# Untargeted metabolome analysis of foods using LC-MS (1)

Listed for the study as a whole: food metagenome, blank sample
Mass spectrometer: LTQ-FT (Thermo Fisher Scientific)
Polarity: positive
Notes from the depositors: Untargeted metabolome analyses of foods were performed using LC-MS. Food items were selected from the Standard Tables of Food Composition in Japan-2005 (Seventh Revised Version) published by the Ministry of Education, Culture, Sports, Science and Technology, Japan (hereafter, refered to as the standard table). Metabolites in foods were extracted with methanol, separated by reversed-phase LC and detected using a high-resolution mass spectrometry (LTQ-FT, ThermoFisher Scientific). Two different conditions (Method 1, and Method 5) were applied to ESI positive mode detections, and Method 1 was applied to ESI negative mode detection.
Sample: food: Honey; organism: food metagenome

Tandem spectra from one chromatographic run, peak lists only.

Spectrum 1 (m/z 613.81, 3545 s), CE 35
219.010; I=796
368.209; I=1415
373.255; I=3464
419.311; I=3093
448.197; I=847
449.258; I=2800
450.335; I=2087
468.152; I=848
470.390; I=1188
551.559; I=1926
552.335; I=2119
557.403; I=2326
559.944; I=1302
560.804; I=1587
570.708; I=3632
576.339; I=4497
595.328; I=9999
596.464; I=2379
601.915; I=1200

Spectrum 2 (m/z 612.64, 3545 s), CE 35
217.205; I=926
277.308; I=1708
309.352; I=2002
318.366; I=1446
348.231; I=3117
376.270; I=1307
383.224; I=932
432.352; I=1756
448.758; I=1460
460.077; I=1680
463.750; I=1022
466.383; I=9999
467.161; I=967
481.264; I=1307
491.314; I=2235
501.415; I=1994
514.471; I=3901
566.096; I=1540
568.631; I=2693
576.533; I=961
594.937; I=3520
596.245; I=1037

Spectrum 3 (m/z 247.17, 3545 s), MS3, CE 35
134.930; I=3906
147.148; I=471
159.506; I=912
160.181; I=1027
161.165; I=1182
163.066; I=2553
182.953; I=541
185.101; I=457
187.067; I=1606
189.079; I=1954
191.029; I=705
201.105; I=2182
203.182; I=821
205.213; I=1977
211.075; I=598
219.042; I=9999
229.127; I=8525

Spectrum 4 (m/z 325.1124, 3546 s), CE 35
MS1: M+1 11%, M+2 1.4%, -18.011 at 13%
126.944; I=581
144.997; I=677
162.911; I=1223
212.151; I=638
229.188; I=331
252.981; I=597
258.222; I=421
258.941; I=1178
268.142; I=9999
269.203; I=4711
271.014; I=3000
289.102; I=8393
307.130; I=2907

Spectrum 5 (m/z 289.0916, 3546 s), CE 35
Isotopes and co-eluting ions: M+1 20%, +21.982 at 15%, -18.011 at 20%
124.849; I=398
127.011; I=6352
170.948; I=449
199.116; I=539
200.162; I=402
211.062; I=517
214.014; I=301
222.988; I=881
227.024; I=649
235.145; I=1268
240.996; I=1693
243.154; I=1073
253.138; I=4209
257.712; I=443
259.140; I=512
261.127; I=595
271.056; I=9999
272.081; I=351
279.936; I=3193
280.774; I=477

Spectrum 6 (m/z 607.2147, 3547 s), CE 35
303.093; I=2429
326.274; I=1822
343.242; I=4033
349.285; I=1006
373.153; I=1639
410.365; I=9999
425.159; I=4489
427.224; I=3884
445.124; I=1695
463.495; I=3022
516.345; I=3569
549.121; I=3034
557.525; I=2793
559.076; I=2184
571.089; I=4809
574.294; I=6684
577.579; I=6069
589.157; I=9706

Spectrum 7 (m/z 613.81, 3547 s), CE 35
210.075; I=2634
248.043; I=4582
308.952; I=7958
317.844; I=3957
388.353; I=3242
434.232; I=4052
450.299; I=7289
452.347; I=1623
524.400; I=1482
532.431; I=2702
559.101; I=2568
578.226; I=1878
582.650; I=9999
594.980; I=2182
595.620; I=3784
596.514; I=2030

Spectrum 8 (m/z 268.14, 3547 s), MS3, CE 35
212.161; I=9999
213.155; I=837
252.225; I=3535

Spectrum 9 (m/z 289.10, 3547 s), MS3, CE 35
127.027; I=4282
150.969; I=9110
153.246; I=3115
162.952; I=9999
195.134; I=4108
199.156; I=6908
216.960; I=5727
223.199; I=2374
225.116; I=6186
241.108; I=4045
253.015; I=7582
271.280; I=7856

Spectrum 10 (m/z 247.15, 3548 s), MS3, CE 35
82.996; I=384
108.928; I=362
110.965; I=326
135.037; I=939
143.248; I=362
147.202; I=397
159.084; I=539
159.967; I=612
161.111; I=1243
163.074; I=3745
173.094; I=511
187.032; I=2059
189.152; I=1788
201.176; I=2126
203.126; I=303
205.139; I=831
211.050; I=482
219.121; I=9999
229.129; I=6996

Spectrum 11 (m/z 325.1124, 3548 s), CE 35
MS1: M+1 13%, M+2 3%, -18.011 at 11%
126.889; I=573
145.005; I=721
162.856; I=1639
212.012; I=312
216.995; I=605
252.889; I=1457
258.866; I=1809
265.208; I=338
268.207; I=4548
269.265; I=6176
271.054; I=4089
288.332; I=3269
288.998; I=9999
307.254; I=4199

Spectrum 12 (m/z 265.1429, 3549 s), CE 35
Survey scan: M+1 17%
162.994; I=751
187.194; I=1261
189.031; I=446
201.032; I=752
203.187; I=642
205.037; I=1285
219.019; I=2337
229.050; I=1207
247.070; I=9999

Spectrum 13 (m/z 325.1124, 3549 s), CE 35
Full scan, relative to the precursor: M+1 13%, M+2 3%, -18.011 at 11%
144.954; I=475
163.029; I=601
163.935; I=801
169.138; I=502
200.149; I=642
212.109; I=464
227.985; I=553
236.057; I=717
252.308; I=681
254.140; I=511
267.707; I=1113
269.250; I=9999
270.332; I=2331
272.146; I=2064
280.118; I=598
289.015; I=1247
289.897; I=6679
296.047; I=887
298.267; I=487
307.248; I=565
308.139; I=3383
309.137; I=464

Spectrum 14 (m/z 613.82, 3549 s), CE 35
241.054; I=719
253.147; I=1495
273.196; I=534
360.770; I=1114
381.424; I=1568
387.314; I=1996
409.209; I=1138
433.154; I=938
434.059; I=2171
441.941; I=1034
447.370; I=1139
450.502; I=2047
465.045; I=2036
466.542; I=605
476.393; I=981
494.138; I=747
513.042; I=2097
541.460; I=853
560.507; I=1033
567.152; I=581
595.169; I=9999
596.284; I=3274

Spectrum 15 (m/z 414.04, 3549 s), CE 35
185.109; I=556
228.196; I=627
255.932; I=815
293.982; I=2942
297.984; I=377
301.056; I=1482
302.204; I=565
323.246; I=1642
324.097; I=9999
326.374; I=1073
329.137; I=398
340.240; I=1010
344.101; I=937
347.122; I=848
359.979; I=596
369.361; I=512
370.243; I=710
376.457; I=439
378.957; I=408
383.996; I=461
395.338; I=7231
396.332; I=3232

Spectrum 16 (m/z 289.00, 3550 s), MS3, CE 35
127.007; I=4899
144.942; I=3081
155.053; I=1755
175.035; I=1315
189.179; I=2558
210.911; I=9999
222.988; I=3957
228.854; I=1759
241.296; I=2193
242.934; I=3427
245.064; I=3269
247.326; I=8793
253.135; I=5820
271.251; I=6240

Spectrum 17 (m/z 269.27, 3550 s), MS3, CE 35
156.032; I=369
212.182; I=3396
213.075; I=9999
253.223; I=1366

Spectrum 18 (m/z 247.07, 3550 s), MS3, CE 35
119.083; I=381
135.087; I=2697
144.939; I=475
159.104; I=529
159.978; I=1260
161.153; I=1399
163.032; I=4570
177.179; I=322
187.202; I=1137
187.998; I=380
189.127; I=1285
191.064; I=679
201.220; I=2086
203.065; I=378
204.752; I=1202
205.395; I=917
218.580; I=818
219.221; I=9999
229.166; I=7060

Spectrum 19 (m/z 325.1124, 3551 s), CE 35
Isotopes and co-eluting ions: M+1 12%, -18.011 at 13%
144.922; I=426
162.986; I=828
217.001; I=337
223.023; I=537
247.036; I=815
252.981; I=1205
258.249; I=613
258.868; I=1993
268.171; I=7782
269.207; I=6650
270.991; I=3142
278.830; I=314
289.010; I=9999
307.155; I=3010

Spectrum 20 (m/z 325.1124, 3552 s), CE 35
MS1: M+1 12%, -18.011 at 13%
120.134; I=407
145.105; I=554
155.163; I=1809
211.995; I=480
213.048; I=434
223.879; I=839
229.269; I=511
236.241; I=2612
254.177; I=911
259.892; I=1059
262.204; I=375
268.135; I=954
269.233; I=7802
270.277; I=5029
271.982; I=2688
277.745; I=330
289.914; I=9999
295.250; I=479
296.017; I=375
307.367; I=1106
308.266; I=4736

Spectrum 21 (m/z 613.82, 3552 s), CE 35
178.078; I=3154
187.957; I=2624
311.001; I=2409
336.272; I=4055
348.152; I=9999
387.208; I=3332
393.755; I=9677
397.227; I=5976
411.130; I=3220
443.234; I=7997
468.749; I=8710
481.651; I=6625
493.248; I=2983
537.517; I=2990
551.583; I=8774
553.223; I=8920
554.335; I=2883
567.383; I=3217
570.657; I=5458
578.235; I=3191
595.439; I=7128
596.199; I=3703

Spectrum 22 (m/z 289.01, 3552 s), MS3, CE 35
206.994; I=9999
271.064; I=7397

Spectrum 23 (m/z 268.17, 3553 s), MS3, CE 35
165.773; I=703
184.131; I=481
212.074; I=9999
252.313; I=610

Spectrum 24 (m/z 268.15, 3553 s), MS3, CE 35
212.062; I=9999
252.179; I=857

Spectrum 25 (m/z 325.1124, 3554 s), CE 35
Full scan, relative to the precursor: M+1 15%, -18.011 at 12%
162.860; I=420
171.014; I=392
197.883; I=372
211.030; I=364
215.090; I=533
233.277; I=695
236.244; I=1771
247.298; I=922
256.233; I=591
260.099; I=1543
266.293; I=857
268.159; I=3674
269.149; I=9999
270.179; I=1861
271.957; I=2309
277.273; I=487
285.057; I=353
288.784; I=788
289.925; I=8808
298.252; I=1772
308.029; I=8173
316.826; I=478

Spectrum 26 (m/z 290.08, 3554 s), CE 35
191.172; I=499
200.018; I=9999
280.939; I=1588

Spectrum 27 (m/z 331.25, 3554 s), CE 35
159.043; I=320
202.832; I=311
241.283; I=373
252.981; I=629
295.155; I=9999
295.960; I=321
313.237; I=7948

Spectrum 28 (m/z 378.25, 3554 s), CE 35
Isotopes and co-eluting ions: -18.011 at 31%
146.957; I=1321
150.987; I=1588
154.960; I=1110
195.020; I=1166
216.792; I=2434
221.209; I=1162
254.261; I=2651
288.216; I=685
288.838; I=3369
291.314; I=820
301.048; I=686
318.961; I=1852
326.971; I=1299
329.023; I=1899
329.912; I=635
334.066; I=1142
342.998; I=4919
347.096; I=1484
360.283; I=9999
361.285; I=1316
369.314; I=2695

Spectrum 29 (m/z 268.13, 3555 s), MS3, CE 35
212.121; I=9999

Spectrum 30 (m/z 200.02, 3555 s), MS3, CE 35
146.050; I=534
155.095; I=1145
161.050; I=828
169.959; I=1699
182.303; I=752
191.094; I=9999

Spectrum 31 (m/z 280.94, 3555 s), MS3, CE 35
146.089; I=1180
200.120; I=9960
272.401; I=9999

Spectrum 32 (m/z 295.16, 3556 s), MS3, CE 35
96.996; I=891
135.107; I=815
161.227; I=1085
173.154; I=1106
195.067; I=676
259.485; I=3366
277.417; I=9999

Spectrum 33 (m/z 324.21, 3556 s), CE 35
268.240; I=9999

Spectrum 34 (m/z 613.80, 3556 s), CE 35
159.176; I=1643
280.907; I=1576
387.105; I=1583
397.163; I=1942
433.030; I=1118
437.363; I=819
449.300; I=2539
466.568; I=2192
468.146; I=1904
504.380; I=2464
509.355; I=1044
551.431; I=3137
569.424; I=6201
578.616; I=2169
580.405; I=1670
590.672; I=9999
595.392; I=5039

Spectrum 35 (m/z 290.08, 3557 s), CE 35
191.067; I=380
200.032; I=9999
272.224; I=656
281.163; I=884

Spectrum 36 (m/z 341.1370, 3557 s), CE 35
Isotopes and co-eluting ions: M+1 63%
137.044; I=479
175.045; I=347
187.187; I=358
204.912; I=339
217.044; I=444
271.168; I=2854
291.105; I=2029
297.141; I=311
311.204; I=449
313.242; I=538
323.191; I=9999

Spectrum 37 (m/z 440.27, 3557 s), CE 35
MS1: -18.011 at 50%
145.050; I=2069
147.069; I=917
155.041; I=908
177.798; I=1582
201.206; I=4221
227.269; I=4397
241.287; I=1488
265.230; I=2512
316.965; I=3391
338.276; I=1158
378.431; I=2678
384.107; I=2920
387.231; I=1324
404.251; I=2654
410.279; I=8007
422.345; I=9999

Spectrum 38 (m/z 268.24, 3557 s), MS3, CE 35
212.039; I=9999
252.202; I=604

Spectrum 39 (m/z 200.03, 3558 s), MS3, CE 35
146.068; I=503
155.115; I=3156
161.171; I=875
169.940; I=3298
170.564; I=500
176.148; I=302
182.105; I=1396
184.897; I=328
191.032; I=9999

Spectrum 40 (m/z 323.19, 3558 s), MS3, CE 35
231.188; I=382
263.183; I=1033
269.137; I=437
291.128; I=9999
292.171; I=634
293.212; I=424
305.254; I=1088
308.118; I=978

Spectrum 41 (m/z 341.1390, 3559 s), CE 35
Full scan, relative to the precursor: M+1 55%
189.037; I=341
217.036; I=307
271.190; I=3405
291.195; I=900
311.333; I=353
313.377; I=427
323.255; I=9999

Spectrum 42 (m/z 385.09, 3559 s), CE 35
259.035; I=1147
264.950; I=515
277.117; I=2409
294.907; I=7377
297.344; I=328
307.011; I=437
313.389; I=735
319.163; I=671
325.081; I=5712
331.104; I=319
337.024; I=565
339.278; I=485
348.967; I=2893
355.181; I=464
366.972; I=9999
367.692; I=936

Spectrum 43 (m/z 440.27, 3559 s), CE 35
155.089; I=1372
177.902; I=2009
203.177; I=992
217.152; I=575
241.148; I=748
255.279; I=721
263.188; I=4643
274.942; I=829
278.095; I=724
281.199; I=639
299.083; I=609
322.261; I=597
327.154; I=781
350.209; I=2851
366.050; I=1324
367.194; I=622
370.225; I=1484
381.147; I=638
387.308; I=1528
404.082; I=1180
422.323; I=9999
423.328; I=4123

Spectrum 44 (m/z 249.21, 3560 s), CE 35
100.886; I=459
114.857; I=2724
129.049; I=335
172.972; I=9999
175.070; I=319
189.079; I=572
193.177; I=380
213.092; I=818
231.137; I=2925

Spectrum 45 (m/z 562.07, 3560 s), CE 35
158.815; I=825
185.098; I=1203
282.297; I=2357
284.256; I=978
327.259; I=440
370.364; I=1155
381.006; I=677
396.434; I=2037
409.270; I=1501
436.020; I=2739
488.479; I=1327
501.455; I=2021
506.751; I=865
507.668; I=818
535.228; I=1218
543.605; I=5585
544.295; I=9999
545.300; I=983

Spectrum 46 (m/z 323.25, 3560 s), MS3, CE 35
151.009; I=380
245.280; I=574
263.206; I=1294
291.177; I=9999
293.312; I=395
305.171; I=1172
308.184; I=1423

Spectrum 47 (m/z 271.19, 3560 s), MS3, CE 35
211.056; I=936
239.061; I=9999
240.096; I=2759
243.183; I=1312
256.119; I=2568

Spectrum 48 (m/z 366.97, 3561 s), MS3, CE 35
171.207; I=1689
208.994; I=1693
222.386; I=1597
258.972; I=1838
277.112; I=9999
296.363; I=8915
307.224; I=4533
324.309; I=2152
348.307; I=1683
349.095; I=6757

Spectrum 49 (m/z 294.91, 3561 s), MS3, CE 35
277.023; I=9999

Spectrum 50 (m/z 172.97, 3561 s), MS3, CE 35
101.066; I=2228
116.807; I=9999

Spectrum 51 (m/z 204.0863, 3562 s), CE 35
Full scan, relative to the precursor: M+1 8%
95.913; I=1559
113.972; I=7172
125.947; I=2264
137.980; I=3252
143.970; I=1792
150.021; I=896
156.076; I=2003
167.887; I=9999
185.998; I=3735

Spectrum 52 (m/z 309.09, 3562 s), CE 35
291.143; I=9999

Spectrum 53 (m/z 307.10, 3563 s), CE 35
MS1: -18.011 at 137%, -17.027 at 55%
98.960; I=341
145.032; I=6108
181.018; I=857
203.181; I=369
207.109; I=312
217.123; I=864
227.927; I=340
229.247; I=1300
233.060; I=387
240.940; I=500
243.194; I=387
247.988; I=464
253.192; I=1244
259.064; I=394
260.275; I=364
261.152; I=1826
265.236; I=1052
266.200; I=553
271.038; I=3012
279.186; I=543
289.075; I=9999
290.100; I=819

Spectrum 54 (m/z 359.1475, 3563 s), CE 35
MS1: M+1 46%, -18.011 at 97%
162.037; I=725
173.158; I=361
187.196; I=477
191.075; I=440
242.291; I=317
248.908; I=381
269.134; I=335
282.984; I=496
303.267; I=485
309.187; I=370
310.288; I=776
314.191; I=364
314.990; I=572
323.300; I=1579
328.033; I=1044
341.320; I=9999
342.105; I=1044

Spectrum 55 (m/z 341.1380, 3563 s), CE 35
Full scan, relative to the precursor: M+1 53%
137.000; I=861
251.280; I=440
271.063; I=2805
291.157; I=1885
309.051; I=329
311.234; I=870
313.110; I=300
323.167; I=9999

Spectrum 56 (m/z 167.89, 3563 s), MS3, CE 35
98.140; I=307
110.001; I=9999
125.855; I=9711
127.062; I=1387
137.982; I=1986
150.073; I=4362

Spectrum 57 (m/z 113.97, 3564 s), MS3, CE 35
95.878; I=9999

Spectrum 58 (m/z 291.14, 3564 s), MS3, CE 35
263.082; I=9999
281.187; I=1110

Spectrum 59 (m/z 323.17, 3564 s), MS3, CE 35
263.044; I=973
291.184; I=9999
295.111; I=428
305.217; I=731
308.219; I=786

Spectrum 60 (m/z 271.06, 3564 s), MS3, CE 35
210.994; I=474
213.113; I=399
225.232; I=517
239.032; I=9999
240.001; I=4274
243.196; I=567
252.892; I=451
256.289; I=1143

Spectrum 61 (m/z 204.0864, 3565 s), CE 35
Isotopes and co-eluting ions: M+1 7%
95.924; I=1405
113.960; I=6118
125.982; I=1957
138.039; I=2834
144.021; I=1795
150.005; I=925
155.985; I=1874
161.988; I=352
168.000; I=9999
185.971; I=3520

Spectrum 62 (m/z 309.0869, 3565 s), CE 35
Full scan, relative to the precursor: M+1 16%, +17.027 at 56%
291.063; I=9999

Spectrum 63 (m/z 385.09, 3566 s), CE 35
205.163; I=357
259.053; I=903
265.013; I=706
269.211; I=483
277.034; I=4118
281.055; I=383
295.050; I=6928
297.261; I=717
307.066; I=1083
313.377; I=2228
314.371; I=361
324.340; I=617
325.079; I=6249
336.977; I=481
338.192; I=605
349.110; I=4013
355.118; I=328
367.224; I=9999
368.145; I=437
